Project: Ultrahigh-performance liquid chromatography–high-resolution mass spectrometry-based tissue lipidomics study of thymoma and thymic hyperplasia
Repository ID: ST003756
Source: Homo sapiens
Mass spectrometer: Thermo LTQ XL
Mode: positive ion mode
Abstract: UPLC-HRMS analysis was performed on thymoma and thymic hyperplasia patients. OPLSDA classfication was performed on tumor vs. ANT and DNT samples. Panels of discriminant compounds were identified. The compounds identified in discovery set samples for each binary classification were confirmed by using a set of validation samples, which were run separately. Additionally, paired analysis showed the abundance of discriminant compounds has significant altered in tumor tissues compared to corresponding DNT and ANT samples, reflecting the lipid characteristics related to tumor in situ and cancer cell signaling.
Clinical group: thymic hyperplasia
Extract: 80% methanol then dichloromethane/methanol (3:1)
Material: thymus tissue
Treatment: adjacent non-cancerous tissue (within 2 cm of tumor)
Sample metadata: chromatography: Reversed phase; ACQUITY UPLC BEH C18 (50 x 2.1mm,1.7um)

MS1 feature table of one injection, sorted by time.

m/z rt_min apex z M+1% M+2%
356.352 10.34 1.4e4 - - -
790.580 10.34 1.4e4 - - -
729.581 10.34 1.3e4 - - -
611.563 10.34 1.3e4 - - -
198.120 10.36 3.2e4 - - -
752.625 10.36 2.4e4 - - -
575.497 10.36 1.4e4 - - -
638.572 10.37 6.0e4 1 36 -
786.572 10.37 2.0e4 - - -
998.833 10.37 1.4e4 1 52 -
796.597 10.37 1.2e4 - - -
198.122 10.39 3.0e4 - - -
610.568 10.40 1.3e4 - - -
633.477 10.42 1.5e4 - - -
752.507 10.42 1.3e4 - - -
228.196 10.45 2.7e4 - - -
838.654 10.45 1.6e4 - - -
805.591 10.45 1.6e4 - - -
338.333 10.45 1.3e4 - - -
386.353 10.46 3.9e4 - - -
384.358 10.48 1.9e4 1 29 -
423.305 10.48 1.3e4 - - -
665.590 10.49 2.5e4 1 24 -
734.604 10.51 4.6e4 1 44 10
813.544 10.51 2.1e4 - - -
705.563 10.52 2.5e4 1 20 -
804.588 10.52 2.4e4 - - -
384.337 10.52 2.1e4 1 26 -
636.537 10.52 2.0e4 - - -
636.583 10.52 2.0e4 1 36 -
762.618 10.52 1.5e4 - - -
601.511 10.52 1.2e4 - - -
356.316 10.52 1.2e4 - - -
664.587 10.54 8.2e4 - - -
642.514 10.54 5.5e4 1 19 -
358.368 10.54 1.7e4 - - -
761.622 10.54 1.2e4 - - -
330.336 10.55 1.2e4 - - -
810.629 10.55 1.1e4 1 56 -
384.364 10.55 1.1e4 - - -
774.564 10.57 8.8e4 1 34 -
704.560 10.57 4.6e4 - - -
122.096 10.57 1.5e4 - - -
132.102 10.58 9.9e4 - - -
189.102 10.60 3.9e4 - - -
791.580 10.60 2.1e4 - - -
339.345 10.60 1.8e4 - - -
788.591 10.61 3.1e4 - - -
824.651 10.61 3.1e4 1 66 -
384.359 10.61 1.9e4 - - -
384.338 10.61 1.5e4 - - -
768.573 10.61 1.4e4 - - -
760.564 10.61 1.3e4 - - -
214.090 10.61 1.2e4 - - -
734.548 10.61 1.2e4 - - -
789.580 10.63 1.4e4 - - -
768.589 10.63 1.4e4 - - -
548.538 10.63 1.2e4 1 41 -
429.533 10.63 1.1e4 - - -
874.666 10.64 1.4e4 - - -
762.564 10.66 3.7e4 - - -
728.525 10.66 3.3e4 - - -
786.674 10.66 2.1e4 - - -
637.573 10.66 1.2e4 - - -
755.579 10.67 1.2e5 1 22 -
762.526 10.67 2.7e4 - - -
728.487 10.67 1.8e4 - - -
762.547 10.69 1.9e4 - - -
759.608 10.70 2.9e4 - - -
762.657 10.70 2.6e4 1 61 -
766.612 10.70 2.0e4 - - -
762.685 10.70 1.8e4 - - -
728.641 10.70 1.7e4 - - -
568.557 10.70 1.2e4 - - -
762.706 10.70 1.2e4 - - -
728.584 10.72 6.6e4 - - -
762.668 10.72 2.8e4 1 54 -
728.622 10.72 2.4e4 - - -
199.997 10.72 2.0e4 - - -
190.653 10.72 1.9e4 - - -
763.539 10.72 1.5e4 - - -
728.534 10.73 6.0e4 1 50 -
728.592 10.73 5.7e4 1 40 -
729.529 10.73 2.4e4 - - -
182.142 10.73 1.6e4 - - -
799.972 10.73 1.5e4 - - -
785.632 10.73 1.2e4 - - -
784.583 10.75 5.3e4 - - -
800.554 10.75 1.7e4 1 70 -
763.584 10.76 5.2e4 - - -
804.572 10.76 2.8e4 1 45 -
729.592 10.76 2.7e4 - - -
752.584 10.76 2.0e4 - - -
759.583 10.76 1.3e4 - - -
758.606 10.78 7.1e4 1 44 -
826.630 10.78 2.3e4 1 49 -
762.487 10.78 1.3e4 - - -
766.574 10.79 5.2e4 1 58 -
728.495 10.79 2.6e4 - - -
710.549 10.79 1.5e4 - - -
966.421 10.79 1.2e4 - - -
729.625 10.79 1.2e4 - - -
728.475 10.79 1.1e4 - - -
762.539 10.81 2.9e4 1 41 -
763.572 10.81 2.5e4 - - -
762.674 10.81 2.2e4 - - -
728.503 10.81 2.1e4 - - -
429.522 10.81 1.6e4 - - -
338.329 10.81 1.4e4 - - -
729.533 10.82 2.5e4 - - -
842.589 10.82 1.9e4 1 66 -
763.645 10.82 1.9e4 - - -
812.509 10.82 1.1e4 - - -
199.994 10.84 2.7e4 - - -
762.511 10.84 1.2e4 - - -
198.117 10.85 4.3e4 - - -
789.553 10.85 3.6e4 - - -
759.674 10.85 2.1e4 - - -
759.597 10.85 2.0e4 - - -
789.480 10.85 1.3e4 - - -
629.517 10.85 1.1e4 - - -
728.525 10.87 3.2e4 - - -
788.432 10.87 1.2e4 - - -
865.649 10.88 7.7e4 1 28 -
789.583 10.88 7.4e4 - - -
762.578 10.88 4.5e4 - - -
788.490 10.88 3.8e4 1 45 -
759.613 10.88 3.1e4 - - -
729.541 10.88 1.5e4 - - -
814.573 10.88 1.3e4 1 47 -
605.519 10.88 1.2e4 - - -
788.865 10.88 1.2e4 - - -
789.594 10.90 1.0e5 - - -
788.856 10.90 1.7e4 1 61 -
788.394 10.90 1.6e4 - - -
822.597 10.90 1.3e4 - - -
781.614 10.90 1.1e4 - - -
788.300 10.90 1.1e4 - - -
826.569 10.91 4.2e4 - - -
199.994 10.91 2.6e4 - - -
789.711 10.91 2.5e4 - - -
197.407 10.91 1.9e4 - - -
429.529 10.91 1.6e4 - - -
752.535 10.91 1.6e4 - - -
788.378 10.91 1.3e4 - - -
788.931 10.91 1.3e4 - - -
789.011 10.91 1.2e4 2 139 -
788.907 10.91 1.1e4 - - -
197.157 10.93 3.9e4 2 18 -
789.564 10.93 3.7e4 - - -
791.643 10.93 3.0e4 - - -
813.693 10.93 2.5e4 - - -
799.607 10.93 1.3e4 - - -
197.282 10.93 1.2e4 - - -
790.656 10.94 2.5e4 - - -
812.697 10.94 2.1e4 - - -
788.324 10.94 1.4e4 - - -
788.335 10.94 1.4e4 2 108 -
702.561 10.94 1.4e4 - - -
789.794 10.94 1.1e4 - - -
788.516 10.96 3.8e4 1 47 -
788.767 10.96 2.7e4 1 39 -
1171.954 10.96 1.8e4 1 66 -
789.743 10.96 1.7e4 - - -
788.816 10.96 1.6e4 - - -
788.889 10.96 1.4e4 - - -
788.549 10.97 7.1e4 - - -
788.688 10.97 6.0e4 1 53 17
788.701 10.97 4.7e4 1 58 21
789.690 10.97 3.2e4 1 32 -
833.648 10.97 2.2e4 - - -
799.589 10.97 1.7e4 - - -
812.595 10.97 1.6e4 - - -
429.537 10.97 1.5e4 - - -
788.876 10.97 1.3e4 - - -
788.341 10.97 1.3e4 2 118 -
811.742 10.97 1.3e4 - - -
752.594 10.97 1.3e4 - - -
788.283 10.97 1.2e4 - - -
789.830 10.97 1.2e4 - - -
788.571 10.99 1.1e5 1 77 -
592.566 10.99 8.7e4 1 42 -
788.691 10.99 6.0e4 1 45 17
788.539 10.99 6.0e4 - - -
789.572 10.99 4.8e4 - - -
788.711 10.99 4.5e4 1 39 -
811.631 10.99 3.5e4 - - -
811.702 10.99 3.5e4 1 42 -
788.507 10.99 3.4e4 1 53 -
811.713 10.99 3.3e4 1 44 -
199.995 10.99 2.4e4 - - -
762.567 10.99 2.1e4 - - -
788.354 10.99 1.8e4 - - -
788.944 10.99 1.6e4 - - -
282.279 10.99 1.3e4 - - -
804.588 10.99 1.2e4 - - -
789.678 11.00 4.0e4 - - -
788.497 11.00 2.9e4 1 45 -
788.734 11.02 3.7e4 1 44 -
815.653 11.02 2.6e4 - - -
788.432 11.02 1.8e4 - - -
789.531 11.02 1.5e4 1 57 -
788.561 11.03 7.2e4 - - -
790.583 11.03 2.5e4 - - -
785.631 11.03 1.3e4 - - -
384.334 11.03 1.2e4 - - -
966.453 11.03 1.2e4 - - -
618.581 11.05 3.0e4 1 48 -
971.720 11.05 1.5e4 - - -
734.605 11.06 6.1e4 1 42 12
799.638 11.06 4.0e4 1 37 -
198.117 11.06 3.1e4 - - -
827.573 11.09 1.7e4 - - -
658.488 11.09 1.4e4 - - -
798.635 11.11 9.1e4 - - -
970.715 11.11 2.9e4 - - -
788.755 11.11 2.1e4 - - -
429.530 11.11 1.3e4 - - -
657.484 11.14 2.9e4 - - -
791.580 11.14 2.2e4 - - -
664.587 11.14 1.5e4 - - -
716.559 11.15 7.3e4 1 36 -
817.639 11.15 3.4e4 - - -
641.510 11.15 2.2e4 1 55 -
814.691 11.15 1.1e4 - - -
662.571 11.17 3.6e4 1 43 -
199.997 11.18 1.9e4 - - -
731.581 11.18 1.3e4 - - -
890.660 11.20 1.7e4 1 72 -
632.472 11.20 1.2e4 - - -
863.851 11.21 1.3e4 1 61 -
644.597 11.23 8.2e4 1 46 -
760.621 11.26 3.0e4 - - -
780.577 11.27 2.6e4 - - -
789.582 11.29 2.0e4 - - -
199.994 11.29 1.7e4 - - -
356.352 11.29 1.5e4 - - -
762.575 11.30 2.0e4 - - -
759.613 11.30 1.2e4 - - -
814.599 11.30 1.2e4 1 56 -
793.566 11.30 1.1e4 - - -
824.650 11.32 2.4e4 - - -
842.652 11.32 1.3e4 - - -
762.572 11.35 1.2e4 1 55 -
761.623 11.35 1.1e4 - - -
841.649 11.37 5.6e4 - - -
825.654 11.37 1.4e4 - - -
762.640 11.40 1.7e4 - - -
384.335 11.40 1.5e4 - - -
728.595 11.40 1.5e4 1 33 -
762.564 11.40 1.5e4 1 45 -
728.533 11.43 1.5e4 - - -
840.646 11.44 1.1e5 - - -
463.447 11.44 2.3e4 - - -
811.698 11.47 1.4e4 - - -
199.997 11.47 1.4e4 - - -
384.357 11.50 2.2e4 - - -
788.583 11.52 4.9e4 1 46 -
587.548 11.52 1.6e4 1 38 -
788.659 11.53 4.2e4 - - -
198.119 11.53 2.3e4 - - -
837.682 11.53 1.7e4 - - -
610.624 11.55 6.4e4 1 41 7
789.564 11.57 1.4e4 - - -
567.573 11.58 2.8e4 - - -
788.677 11.58 2.1e4 - - -
788.650 11.60 5.7e4 - - -
789.594 11.60 2.5e4 1 52 -
823.602 11.60 2.3e4 - - -
384.337 11.60 2.1e4 - - -
338.329 11.60 1.2e4 - - -
766.574 11.61 4.8e4 1 50 -
198.115 11.63 1.9e4 - - -
717.563 11.64 5.0e4 - - -
789.657 11.64 2.6e4 - - -
199.992 11.64 1.4e4 - - -
423.306 11.66 1.5e4 - - -
792.581 11.66 1.2e4 - - -
762.578 11.66 1.1e4 - - -
822.599 11.67 4.9e4 - - -
746.534 11.67 2.3e4 - - -
788.691 11.67 1.7e4 1 55 -
788.725 11.67 1.1e4 - - -
788.650 11.69 3.9e4 - - -
746.545 11.69 3.7e4 1 48 -
564.570 11.69 1.8e4 - - -
754.560 11.69 1.6e4 - - -
746.522 11.69 1.6e4 - - -
199.989 11.70 1.4e4 - - -
756.635 11.72 2.7e4 1 45 -
746.513 11.72 1.4e4 - - -
598.576 11.72 1.3e4 - - -
746.635 11.73 1.6e4 - - -
830.520 11.73 1.2e4 1 53 -
788.650 11.75 3.3e4 1 56 -
788.562 11.75 1.9e4 - - -
777.620 11.77 4.0e4 1 33 -
384.335 11.77 1.5e4 - - -
186.645 11.77 1.1e4 - - -
198.120 11.80 2.2e4 - - -
788.544 11.83 3.0e4 - - -
788.660 11.84 3.0e4 - - -
788.583 11.84 2.9e4 - - -
746.613 11.84 2.7e4 - - -
605.519 11.84 2.4e4 - - -
746.622 11.84 1.4e4 - - -
686.571 11.84 1.3e4 - - -
605.511 11.86 3.0e4 - - -
662.571 11.87 3.2e4 1 46 12
624.555 11.89 2.7e4 1 33 -
746.547 11.89 2.1e4 - - -
199.990 11.89 1.4e4 - - -
808.665 11.90 4.0e4 1 42 13
787.670 11.90 3.8e4 1 44 -
198.122 11.98 1.6e4 - - -
789.664 11.98 1.3e4 - - -
790.643 11.98 1.2e4 - - -
824.651 12.00 5.1e4 1 48 12
688.587 12.00 2.6e4 1 48 -
761.653 12.03 5.1e4 - - -
384.335 12.03 2.4e4 - - -
605.525 12.03 1.6e4 - - -
186.044 12.05 1.0e5 - - -
762.654 12.08 1.9e4 - - -
384.331 12.09 1.1e4 - - -
867.665 12.14 1.5e4 - - -
384.356 12.17 2.3e4 1 26 -
848.650 12.17 1.9e4 - - -
384.360 12.19 2.4e4 1 25 -
866.661 12.20 2.4e4 - - -
804.588 12.20 1.8e4 1 48 -
798.600 12.22 1.7e4 1 53 -
762.225 12.28 1.5e4 1 38 -
646.576 12.30 1.7e4 - - -
742.574 12.32 2.0e4 - - -
823.638 12.32 1.1e4 - - -
819.593 12.33 8.5e4 1 23 -
199.989 12.33 1.2e4 - - -
780.625 12.33 1.2e4 1 53 -
198.117 12.35 1.7e4 - - -
189.102 12.36 6.3e4 - - -
122.096 12.38 2.3e4 - - -
678.565 12.39 1.3e4 - - -
874.666 12.41 1.4e4 1 50 -
198.123 12.43 1.4e4 - - -
144.102 12.43 1.1e4 - - -
132.102 12.44 1.0e5 - - -
802.631 12.44 1.0e5 - - -
167.013 12.44 8.4e4 - - -
199.993 12.44 1.1e4 - - -
632.596 12.46 1.5e4 1 36 -
198.115 12.46 1.5e4 - - -
338.329 12.46 1.3e4 - - -
826.685 12.47 1.3e4 1 25 -
825.681 12.52 2.5e4 - - -
803.634 12.55 4.1e4 - - -
384.336 12.55 2.3e4 - - -
768.690 12.55 1.7e4 - - -
199.997 12.57 1.1e4 - - -
789.665 12.57 1.1e4 - - -
508.508 12.59 3.3e4 1 29 -
586.539 12.71 2.3e4 1 32 -
130.159 12.73 1.9e4 - - -
850.667 12.75 8.2e4 1 51 12
198.119 12.75 1.4e4 - - -
690.603 12.78 6.9e4 1 36 7
829.677 12.78 2.2e4 1 63 -
199.994 12.78 1.1e4 - - -
667.526 12.79 4.2e4 1 40 -
683.500 12.79 3.5e4 1 44 -
783.608 12.86 3.4e4 - - -
199.994 12.86 1.1e4 - - -
1000.849 12.87 1.2e4 1 75 32
174.160 12.89 8.1e4 - - -
274.274 12.89 3.7e4 - - -
494.528 12.91 3.3e4 1 28 -
782.605 12.92 7.9e4 - - -
824.651 12.92 7.2e4 1 49 -
641.590 12.92 4.3e4 1 22 -
688.586 12.92 2.7e4 1 46 -
612.575 12.92 1.2e4 - - -
199.991 12.94 1.2e4 - - -
384.335 12.95 2.3e4 1 32 -
198.123 12.95 1.7e4 - - -
800.653 12.97 3.9e4 - - -
615.565 12.97 1.1e4 - - -
876.683 13.06 9.2e4 1 57 -
659.500 13.10 6.9e4 1 41 8
552.570 13.10 2.4e4 1 33 -
704.558 13.11 1.2e4 1 37 -
806.605 13.13 1.1e5 1 44 -
666.603 13.13 9.4e4 1 36 7
800.653 13.13 2.9e4 - - -
384.366 13.13 1.1e4 - - -
643.526 13.14 7.9e4 1 38 9
878.688 13.14 1.3e4 - - -
604.601 13.22 1.1e4 - - -
384.336 13.24 2.5e4 - - -
304.300 13.24 2.5e4 - - -
730.545 13.24 2.1e4 1 43 -
